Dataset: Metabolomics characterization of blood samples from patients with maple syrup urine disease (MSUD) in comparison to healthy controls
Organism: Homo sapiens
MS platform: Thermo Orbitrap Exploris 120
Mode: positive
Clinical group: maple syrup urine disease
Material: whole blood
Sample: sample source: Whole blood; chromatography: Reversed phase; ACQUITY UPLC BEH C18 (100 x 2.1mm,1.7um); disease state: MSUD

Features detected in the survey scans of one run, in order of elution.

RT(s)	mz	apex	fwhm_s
29	568.653	3.3e5	1
29	692.602	3.2e5	1
29	580.632	3.2e5	1
29	198.854	3.0e5	2
29	198.876	2.9e5	3
29	626.612	2.9e5	1
29	656.564	2.7e5	1
29	652.615	2.6e5	1
29	552.680	2.6e5	1
29	155.079	2.5e5	2
29	710.573	2.5e5	1
29	694.599	2.5e5	1
29	516.639	2.5e5	1
29	370.746	2.3e5	1
29	374.816	2.2e5	1
29	448.750	2.2e5	1
29	112.898	2.1e5	3
29	293.871	2.1e5	1
29	778.560	2.1e5	1
29	308.826	1.7e5	1
29	98.920	1.5e5	2
29	194.033	1.4e6	2
29	212.080	1.2e6	1
29	222.029	1.1e6	2
29	398.733	1.1e6	2
29	414.707	1.1e6	2
29	412.710	9.4e5	2
29	238.842	8.9e5	2
29	396.736	8.5e5	2
29	496.671	8.1e5	1
29	240.839	7.9e5	2
29	488.640	7.7e5	2
29	416.704	7.5e5	2
29	208.048	7.2e5	1
29	211.142	7.1e5	1
29	175.144	6.6e5	2
29	322.803	6.0e5	2
29	324.800	5.4e5	1
29	178.059	5.1e5	2
29	400.730	4.7e5	2
29	205.155	4.3e5	2
29	556.627	4.2e5	1
29	490.637	4.1e5	2
29	382.759	4.0e5	2
29	380.762	3.9e5	1
29	348.717	3.7e5	1
29	540.653	3.5e5	1
29	558.625	3.2e5	1
29	206.055	3.2e5	1
29	285.895	3.1e5	2
29	572.601	2.9e5	1
29	430.681	2.9e5	1
29	112.899	2.9e5	2
29	450.747	2.8e5	1
29	698.547	2.8e5	1
29	574.598	2.7e5	1
29	428.684	2.7e5	1
29	534.709	2.5e5	1
29	554.630	2.4e5	1
29	306.829	2.4e5	1
29	614.586	2.3e5	1
29	608.641	2.2e5	1
29	135.977	2.1e5	2
29	570.603	2.0e5	1
29	638.591	1.9e5	1
29	504.613	1.9e5	1
29	323.882	1.9e5	2
29	562.572	1.6e5	1
29	245.234	1.5e5	1
29	181.962	1.1e6	2
29	174.124	1.1e6	2
29	208.973	1.1e6	2
29	330.745	9.1e5	2
29	472.666	8.8e5	1
29	328.748	7.6e5	2
29	165.967	6.4e5	1
29	346.719	6.3e5	2
29	344.722	5.7e5	2
29	474.663	5.4e5	1
29	470.668	5.1e5	2
29	312.774	4.9e5	2
29	161.128	4.8e5	2
29	332.743	4.7e5	1
29	456.692	4.3e5	1
29	486.642	4.2e5	1
29	402.681	3.9e5	1
29	165.988	3.8e5	2
29	458.689	3.5e5	1
29	454.694	3.2e5	1
29	546.598	3.2e5	1
29	247.912	3.0e5	2
29	716.519	2.6e5	1
29	316.769	2.3e5	1
29	548.596	2.0e5	1
29	288.782	2.0e5	3
29	284.873	1.8e5	3
29	210.971	1.6e5	2
29	242.836	1.5e5	1
29	280.092	7.8e5	1
29	404.678	6.9e5	2
29	388.704	6.1e5	1
29	192.999	5.5e5	2
29	462.637	4.8e5	1
29	314.771	4.8e5	2
29	406.676	4.0e5	2
29	286.784	4.0e5	3
29	390.701	3.4e5	1
29	464.634	3.3e5	1
29	446.663	3.2e5	1
29	478.611	3.2e5	1
29	386.707	3.1e5	1
29	211.955	1.8e5	2
29	255.894	1.6e5	2
30	175.119	8.0e5	2
30	270.810	6.2e5	3
30	195.977	6.0e5	2
30	246.181	5.5e5	2
30	231.938	4.2e5	2
30	346.740	4.1e5	2
30	328.769	3.9e5	2
30	241.008	3.6e5	1
30	191.040	3.0e5	2
30	321.845	3.0e5	2
30	333.825	2.9e5	2
30	298.918	2.6e5	2
30	335.822	2.4e5	2
30	402.702	2.4e5	1
30	420.673	2.4e5	1
30	379.803	2.4e5	1
30	356.877	2.2e5	2
30	360.717	2.1e5	1
30	277.863	2.1e5	2
30	362.714	2.1e5	1
30	239.920	2.0e5	2
30	151.048	1.8e5	2
30	180.883	1.8e5	2
30	351.796	1.7e5	1
30	285.886	1.7e5	1
30	393.781	1.7e5	1
30	372.851	1.6e5	1
30	365.827	1.5e5	1
30	412.838	1.5e5	1
30	323.843	1.4e5	1
30	186.828	1.5e6	2
30	262.758	1.5e6	2
30	322.714	1.4e6	2
30	246.784	1.4e6	2
30	170.854	1.4e6	2
30	336.691	1.3e6	2
30	260.761	1.2e6	2
30	454.605	1.2e6	1
30	209.957	1.2e6	2
30	244.787	1.1e6	2
30	188.825	1.1e6	2
30	302.745	1.1e6	1
30	394.649	1.0e6	1
30	470.579	1.0e6	1
30	185.960	9.9e5	3
30	452.608	9.5e5	1
30	98.919	9.2e5	3
30	163.978	9.1e5	2
30	306.740	8.8e5	1
30	378.675	8.7e5	1
30	172.851	8.7e5	2
30	171.017	8.7e5	2
30	468.582	8.5e5	1
30	334.693	8.1e5	2
30	396.646	8.1e5	1
30	338.688	7.8e5	1
30	188.139	6.8e5	2
30	436.634	6.7e5	1
30	193.983	6.7e5	2
30	264.755	6.4e5	2
30	528.538	6.4e5	1
30	438.631	6.4e5	1
30	246.917	6.1e5	2
30	472.576	5.9e5	1
30	167.022	5.9e5	2
30	248.781	5.7e5	1
30	380.673	5.7e5	1
30	280.947	5.7e5	2
30	392.652	5.6e5	1
30	456.602	5.3e5	1
30	344.743	5.2e5	2
30	296.921	5.1e5	2
30	450.611	4.8e5	1
30	275.866	4.6e5	2
30	526.541	4.5e5	1
30	512.564	4.5e5	1
30	376.678	4.5e5	1
30	305.871	4.4e5	2
30	198.124	4.4e5	2
30	283.889	4.2e5	2
30	324.711	4.1e5	2
30	123.594	3.9e5	1
30	398.644	3.8e5	1
30	466.585	3.7e5	1
30	410.623	3.6e5	1
30	288.769	3.5e5	1
30	172.001	3.5e5	2
30	510.567	3.4e5	1
30	259.892	3.2e5	2
30	362.701	3.2e5	1
30	230.810	3.0e5	2
30	340.685	3.0e5	1
30	308.784	3.0e5	1
30	404.699	2.9e5	1
30	354.879	2.9e5	2
30	544.512	2.9e5	1
30	308.737	2.9e5	1
30	267.915	2.8e5	2
30	83.022	2.6e5	1
30	286.772	2.6e5	1
30	330.766	2.5e5	2
30	158.021	2.5e5	2
30	289.897	2.4e5	2
30	349.799	2.1e5	2
30	110.071	2.1e5	1
30	409.755	2.0e5	1
30	430.809	2.0e5	1
30	370.853	1.9e5	1
30	478.631	1.9e5	1
30	307.869	1.8e5	1
30	391.784	1.7e5	1
30	407.757	1.7e5	1
30	418.676	1.7e5	1
30	215.964	1.7e5	2
30	381.801	1.6e5	1
30	363.830	1.6e5	1
30	319.848	1.6e5	1
30	254.019	1.6e5	2
30	338.905	1.5e5	1
30	317.851	1.5e5	1
30	290.766	1.4e5	1
30	437.762	1.1e5	1
30	245.954	1.3e6	2
30	261.928	9.5e5	2
30	319.887	8.5e5	1
30	180.003	6.4e5	2
30	158.922	6.3e5	2
30	87.080	5.4e5	1
30	335.861	4.8e5	1
30	303.913	4.2e5	1
30	530.535	3.8e5	1
30	321.884	3.7e5	1
30	230.943	3.7e5	2
30	243.183	3.6e5	2
30	306.787	3.4e5	1
30	393.819	3.4e5	1
30	176.894	3.2e5	3
30	205.068	3.1e5	2
30	235.021	3.0e5	2
30	203.932	3.0e5	2
30	412.620	3.0e5	1
30	337.858	3.0e5	1
30	297.905	3.0e5	1
30	377.845	3.0e5	1
30	395.817	2.8e5	1
30	228.813	2.8e5	1
30	366.892	2.7e5	1
30	469.749	2.6e5	1
30	368.889	2.6e5	1
30	305.910	2.5e5	1
30	379.843	2.4e5	1
30	281.931	2.4e5	1
30	309.058	2.4e5	2
30	142.048	2.3e5	2
30	261.011	2.3e5	1
30	467.752	2.2e5	1
30	261.890	2.1e5	1
30	80.948	2.0e5	3
30	278.982	1.9e5	1
30	253.936	1.9e5	1
30	352.915	1.8e5	1
30	324.758	1.5e5	1
30	168.006	1.5e5	2
30	310.829	1.2e5	2
30	320.975	1.2e5	2
30	422.670	1.1e5	1
30	142.948	1.1e5	1
30	156.042	1.3e6	2
30	133.061	1.0e6	2
30	221.042	7.0e5	2
30	279.048	6.4e5	2
30	338.985	5.1e5	2
30	229.980	4.7e5	1
30	276.985	4.4e5	1
30	225.970	3.5e5	1
30	343.931	3.1e5	1
30	208.961	3.1e5	3
30	263.926	2.5e5	1
30	192.024	2.5e5	2
30	381.887	2.4e5	1
30	336.949	1.9e5	2
30	247.952	1.7e5	1
30	209.996	1.6e5	1
30	342.947	1.6e5	1
31	186.016	1.4e6	2
31	383.116	1.3e6	2
31	298.993	4.3e5	2
31	155.043	2.7e5	2
31	323.012	2.6e5	1
31	321.892	2.3e5	2
31	294.855	2.2e5	1
31	329.915	1.9e5	1
31	216.057	1.1e5	1
31	106.050	1.5e6	3
31	223.092	4.8e5	3
31	256.103	4.7e5	1
31	198.085	4.4e5	2
31	152.032	3.9e5	2
31	76.039	3.9e5	3
31	241.103	3.4e5	3
31	192.987	3.3e5	3
31	116.034	3.1e5	4
31	189.135	2.8e5	2
31	74.060	2.5e5	3
31	88.039	2.5e5	4
31	283.019	2.5e5	3
31	319.161	2.0e5	2
31	263.074	1.7e5	2
31	268.982	1.4e5	3
31	149.058	1.2e5	2
31	132.066	1.2e6	3
31	235.165	1.1e6	2
31	102.055	1.1e6	2
31	184.073	7.7e5	3
31	84.044	6.2e5	3
31	270.118	3.8e5	2
31	260.053	3.8e5	2
31	191.066	3.6e5	2
31	142.026	2.5e5	2
31	183.086	2.2e5	3
31	309.129	1.7e5	2
31	216.073	1.7e5	2
31	109.029	1.5e5	3
31	128.018	1.3e5	2
31	336.140	1.3e5	2
31	350.085	1.2e5	1
31	248.088	1.1e5	3
32	325.113	1.4e6	3
32	145.050	1.2e6	4
32	76.076	7.2e5	2
32	74.096	3.5e5	2
32	216.063	3.1e5	2
32	408.090	2.8e5	2
32	117.066	2.8e5	2
32	308.109	2.2e5	2
32	163.110	1.8e5	3
32	262.140	1.5e5	4
32	349.208	1.5e5	2
32	266.055	1.3e5	4
32	144.066	1.3e5	9
32	305.109	1.3e5	2
32	278.098	1.1e5	3
32	85.029	9.0e5	3
32	127.039	8.7e5	4
32	252.108	5.5e5	3
32	225.016	5.2e5	3
32	260.135	2.7e5	1
32	305.134	2.4e5	4
32	152.022	1.8e5	2
32	179.055	1.2e5	3
32	290.098	1.2e5	2
32	290.146	1.2e5	1
32	288.075	1.1e5	1
32	159.051	7.9e5	3
32	97.029	6.5e5	4
32	166.053	6.0e5	3
32	103.039	2.3e5	3
32	180.087	1.1e6	3
32	340.081	9.6e5	4
32	171.005	5.4e5	4
32	212.043	4.6e5	3
32	115.063	2.5e5	2
32	432.171	2.3e5	2
32	116.046	2.1e5	2
32	378.959	1.9e5	4
32	182.048	1.6e5	4
32	228.122	1.5e5	2
32	136.048	1.2e5	2
33	243.026	5.2e5	4
33	356.076	4.4e5	4
33	132.102	3.0e5	4
33	222.097	2.5e5	7
33	447.068	2.4e5	3
33	265.023	2.1e5	4
33	456.182	1.9e5	2
33	488.057	1.5e5	3
33	242.125	1.5e5	2
33	174.087	1.2e5	4
33	381.079	8.5e5	2
33	490.177	6.9e5	2
33	163.060	5.2e5	4
33	294.095	4.5e5	1
33	245.061	3.2e5	2
33	476.161	3.0e5	2
33	462.182	2.6e5	2
33	347.167	2.1e5	3
33	338.065	2.0e5	4
